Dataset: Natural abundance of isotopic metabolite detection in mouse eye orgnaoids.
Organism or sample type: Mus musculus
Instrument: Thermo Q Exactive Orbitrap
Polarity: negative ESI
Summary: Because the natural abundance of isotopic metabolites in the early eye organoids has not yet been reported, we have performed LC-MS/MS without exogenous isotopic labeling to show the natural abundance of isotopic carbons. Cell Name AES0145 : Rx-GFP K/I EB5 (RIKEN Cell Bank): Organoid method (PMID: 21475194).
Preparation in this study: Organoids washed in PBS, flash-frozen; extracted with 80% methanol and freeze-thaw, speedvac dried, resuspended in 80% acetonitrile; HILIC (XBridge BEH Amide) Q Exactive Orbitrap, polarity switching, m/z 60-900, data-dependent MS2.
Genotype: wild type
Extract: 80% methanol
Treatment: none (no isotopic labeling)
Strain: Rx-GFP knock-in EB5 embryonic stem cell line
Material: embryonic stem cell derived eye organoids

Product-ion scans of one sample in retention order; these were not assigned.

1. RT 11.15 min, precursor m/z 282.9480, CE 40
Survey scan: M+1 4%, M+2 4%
mass/charge | 59.014 | 118.942 | 200.945
INTENSITY | 100 | 20 | 79

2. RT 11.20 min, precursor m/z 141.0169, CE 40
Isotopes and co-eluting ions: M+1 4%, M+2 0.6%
mass/charge | 59.014
INTENSITY | 100

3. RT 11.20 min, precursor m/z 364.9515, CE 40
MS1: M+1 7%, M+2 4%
mass/charge | 59.014 | 118.942 | 200.945
INTENSITY | 28 | 5 | 100

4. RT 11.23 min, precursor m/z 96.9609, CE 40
mass/charge | 79.958 | 96.961
INTENSITY | 3 | 100

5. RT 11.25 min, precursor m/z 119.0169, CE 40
mass/charge | 70.030 | 76.970 | 77.970 | 88.041 | 91.059 | 93.046 | 102.007
INTENSITY | 100 | 37 | 58 | 33 | 27 | 26 | 34

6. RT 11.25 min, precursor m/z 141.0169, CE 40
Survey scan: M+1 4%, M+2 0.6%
mass/charge | 59.014 | 60.017
INTENSITY | 97 | 100

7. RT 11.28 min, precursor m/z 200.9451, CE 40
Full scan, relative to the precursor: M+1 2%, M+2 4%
mass/charge | 59.014 | 118.942 | 200.945
INTENSITY | 100 | 29 | 7

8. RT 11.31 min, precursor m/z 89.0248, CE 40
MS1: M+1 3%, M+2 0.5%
mass/charge | 57.021 | 71.014 | 83.059 | 89.025
INTENSITY | 2 | 3 | 2 | 100

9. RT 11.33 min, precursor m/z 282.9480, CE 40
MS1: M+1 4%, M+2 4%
mass/charge | 59.014 | 118.942 | 200.945
INTENSITY | 100 | 21 | 80

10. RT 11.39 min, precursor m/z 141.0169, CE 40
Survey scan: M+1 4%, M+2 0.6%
mass/charge | 59.014
INTENSITY | 100

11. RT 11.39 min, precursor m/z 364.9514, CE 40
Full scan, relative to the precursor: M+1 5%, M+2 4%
mass/charge | 59.014 | 118.942 | 200.945
INTENSITY | 26 | 5 | 100

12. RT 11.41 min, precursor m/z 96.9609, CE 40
mass/charge | 79.958 | 96.961
INTENSITY | 3 | 100

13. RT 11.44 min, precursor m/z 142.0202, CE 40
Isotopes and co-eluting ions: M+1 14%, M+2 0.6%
mass/charge | 59.014 | 60.017
INTENSITY | 100 | 93

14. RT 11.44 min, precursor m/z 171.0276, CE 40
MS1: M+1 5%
mass/charge | 89.025
INTENSITY | 100

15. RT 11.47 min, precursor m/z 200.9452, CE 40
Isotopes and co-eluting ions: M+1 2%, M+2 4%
mass/charge | 59.014 | 89.025 | 118.942 | 200.946
INTENSITY | 100 | 3 | 31 | 4

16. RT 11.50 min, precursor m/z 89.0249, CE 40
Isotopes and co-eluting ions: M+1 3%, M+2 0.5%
mass/charge | 53.492 | 61.787 | 62.447 | 63.635 | 71.014 | 84.682 | 89.025
INTENSITY | 2 | 2 | 2 | 2 | 2 | 2 | 100

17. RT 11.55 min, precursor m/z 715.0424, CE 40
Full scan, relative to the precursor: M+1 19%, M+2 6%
mass/charge | 59.014 | 141.017 | 223.020
INTENSITY | 25 | 100 | 2

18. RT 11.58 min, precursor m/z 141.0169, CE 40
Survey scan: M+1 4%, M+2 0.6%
mass/charge | 59.014
INTENSITY | 100

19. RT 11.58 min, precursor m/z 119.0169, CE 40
mass/charge | 61.988 | 70.030 | 77.970 | 79.910 | 88.041
INTENSITY | 17 | 100 | 29 | 16 | 19

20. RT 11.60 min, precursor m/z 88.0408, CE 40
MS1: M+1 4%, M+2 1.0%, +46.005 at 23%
mass/charge | 59.277 | 81.709 | 88.041
INTENSITY | 1 | 2 | 100

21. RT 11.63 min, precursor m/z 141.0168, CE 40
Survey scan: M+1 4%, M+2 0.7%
mass/charge | 59.014 | 60.017
INTENSITY | 94 | 100

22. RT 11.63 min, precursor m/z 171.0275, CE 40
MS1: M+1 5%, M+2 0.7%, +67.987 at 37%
mass/charge | 89.025
INTENSITY | 100

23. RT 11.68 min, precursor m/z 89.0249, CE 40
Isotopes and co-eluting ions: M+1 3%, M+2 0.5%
mass/charge | 55.395 | 57.361 | 71.014 | 82.752 | 89.025
INTENSITY | 2 | 2 | 3 | 2 | 100

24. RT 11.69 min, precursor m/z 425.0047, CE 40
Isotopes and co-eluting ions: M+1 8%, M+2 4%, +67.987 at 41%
mass/charge | 59.014 | 99.007 | 141.017 | 141.994 | 175.962 | 262.994
INTENSITY | 71 | 5 | 100 | 3 | 10 | 8

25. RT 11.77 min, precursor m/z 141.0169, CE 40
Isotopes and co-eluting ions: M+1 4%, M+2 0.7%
mass/charge | 59.014
INTENSITY | 100

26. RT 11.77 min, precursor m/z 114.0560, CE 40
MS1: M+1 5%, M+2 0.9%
mass/charge | 114.056
INTENSITY | 100

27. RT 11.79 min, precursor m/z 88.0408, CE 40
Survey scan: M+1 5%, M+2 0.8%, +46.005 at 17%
mass/charge | 55.974 | 56.067 | 64.400 | 70.663 | 88.041
INTENSITY | 1 | 1 | 1 | 1 | 100

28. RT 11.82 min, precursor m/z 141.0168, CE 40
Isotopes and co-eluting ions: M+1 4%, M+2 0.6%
mass/charge | 59.014 | 60.017
INTENSITY | 100 | 93

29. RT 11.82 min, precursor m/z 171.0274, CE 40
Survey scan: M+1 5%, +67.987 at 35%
mass/charge | 89.025
INTENSITY | 100

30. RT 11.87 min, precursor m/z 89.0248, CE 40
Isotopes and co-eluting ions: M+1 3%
mass/charge | 78.045 | 78.740 | 82.028 | 89.025
INTENSITY | 2 | 2 | 3 | 100
